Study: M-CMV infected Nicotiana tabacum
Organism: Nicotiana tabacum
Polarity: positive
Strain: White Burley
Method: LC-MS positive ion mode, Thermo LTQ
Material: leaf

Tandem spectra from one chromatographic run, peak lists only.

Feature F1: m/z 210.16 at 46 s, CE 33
Ion m/z    abundance
192.94     100.0

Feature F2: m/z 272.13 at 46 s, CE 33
Ion m/z    abundance
254.97     100.0

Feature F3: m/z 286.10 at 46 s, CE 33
Ion m/z    abundance
123.91     100.0
251.04     3.9
268.98     2.6

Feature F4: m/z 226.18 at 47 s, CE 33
Ion m/z    abundance
123.90     100.0
102.85     19.2
124.94     5.8

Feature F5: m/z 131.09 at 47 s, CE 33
Ion m/z    abundance
113.87     100.0
131.04     16.5

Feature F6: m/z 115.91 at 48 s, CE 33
Ion m/z    abundance
115.84     100.0
69.83      30.9
96.88      8.2
83.98      4.4
86.96      2.0
98.01      1.9
69.14      1.8
72.87      1.0
87.89      0.9

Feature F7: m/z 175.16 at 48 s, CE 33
Ion m/z    abundance
111.93     100.0
128.93     85.6
128.04     41.1
156.92     33.6
83.94      7.2
114.95     2.8
157.99     2.7
139.92     2.5
116.09     2.0

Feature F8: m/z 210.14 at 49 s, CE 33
Ion m/z    abundance
192.96     100.0
191.07     2.1

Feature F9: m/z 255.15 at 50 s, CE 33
Ion m/z    abundance
122.87     100.0

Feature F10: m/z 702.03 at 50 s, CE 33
Ion m/z    abundance
602.78     100.0
529.97     62.5
591.35     40.6
617.16     38.9
532.19     38.9
585.65     25.7
335.33     24.3
533.09     22.5
683.65     22.2
261.47     22.0
365.11     20.5
343.21     17.6
521.31     17.1
418.87     16.1

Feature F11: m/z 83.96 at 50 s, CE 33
Ion m/z    abundance
83.91      100.0

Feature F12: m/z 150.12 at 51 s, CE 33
Ion m/z    abundance
150.08     100.0
123.06     12.6
131.89     9.3
131.11     4.6
132.84     2.9
122.10     2.7
102.82     2.5
120.95     1.8
104.12     0.7
113.02     0.6

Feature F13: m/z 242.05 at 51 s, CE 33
Ion m/z    abundance
224.07     100.0
79.84      35.4
224.99     21.4
189.06     13.0
207.02     10.2
223.24     6.8
206.28     4.2

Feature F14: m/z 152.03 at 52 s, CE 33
Ion m/z    abundance
134.71     100.0
123.06     93.8
124.02     20.7
152.06     20.0
132.99     17.7
106.96     7.4
88.97      4.8
108.98     3.8
105.12     3.7
132.34     3.1
124.98     3.0

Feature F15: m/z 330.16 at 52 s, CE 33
Ion m/z    abundance
295.04     100.0
258.99     39.0
277.00     7.3
313.00     6.1
240.91     5.9
312.21     4.4
217.00     2.8
162.89     2.7

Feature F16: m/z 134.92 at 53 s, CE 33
Ion m/z    abundance
88.89      100.0
106.71     35.5
135.04     17.6
117.03     12.2
115.94     9.1
61.84      2.2

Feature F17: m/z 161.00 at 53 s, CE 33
Ion m/z    abundance
129.97     100.0
161.05     25.9
130.96     6.0
131.99     3.1
146.20     2.2

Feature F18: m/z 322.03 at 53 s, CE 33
Ion m/z    abundance
278.05     100.0

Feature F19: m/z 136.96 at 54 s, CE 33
Ion m/z    abundance
136.02     100.0
136.97     10.8

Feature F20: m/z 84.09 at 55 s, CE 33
Ion m/z    abundance
83.82      100.0
55.91      0.1

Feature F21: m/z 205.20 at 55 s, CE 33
Ion m/z    abundance
187.14     100.0
186.17     34.2
169.93     28.2
188.05     9.4
149.03     7.7
169.16     7.4
184.09     5.5
83.97      4.2
176.99     2.4

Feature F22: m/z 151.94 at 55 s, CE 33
Ion m/z    abundance
152.00     100.0
134.95     30.6
123.08     10.8
109.86     4.2
108.98     2.6
134.25     2.0
132.95     2.0
124.11     1.9
88.97      1.2
135.95     1.1

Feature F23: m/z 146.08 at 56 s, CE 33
Ion m/z    abundance
145.92     100.0
127.93     66.2
86.87      47.0
103.89     38.5
129.00     28.7
85.93      13.0
59.85      6.8

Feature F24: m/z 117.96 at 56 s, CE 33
Ion m/z    abundance
71.91      100.0
117.95     46.8

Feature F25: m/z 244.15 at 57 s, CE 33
Ion m/z    abundance
111.89     100.0

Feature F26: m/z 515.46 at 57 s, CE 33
Ion m/z    abundance
341.26     100.0
458.29     32.4
432.38     22.8
497.46     22.3
469.47     21.4
342.25     20.1
284.27     11.7
472.41     8.5
459.37     7.5
258.07     7.5
297.19     7.2
470.48     6.5
498.53     6.5
433.44     5.6

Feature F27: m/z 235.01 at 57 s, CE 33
Ion m/z    abundance
117.97     100.0
189.88     33.7
217.12     26.0
189.12     16.7
207.00     7.8
216.19     6.1
179.04     5.7
71.96      5.4
234.91     5.0
191.02     4.6
218.11     3.6
188.02     2.9
201.98     2.2
206.02     2.0

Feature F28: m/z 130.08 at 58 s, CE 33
Ion m/z    abundance
130.01     100.0
84.88      15.9
111.87     11.6
110.92     2.3
83.93      1.3
112.97     0.6
83.00      0.5

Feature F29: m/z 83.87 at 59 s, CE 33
Ion m/z    abundance
83.92      100.0
83.07      3.7

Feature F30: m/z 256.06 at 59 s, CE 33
Ion m/z    abundance
123.88     100.0
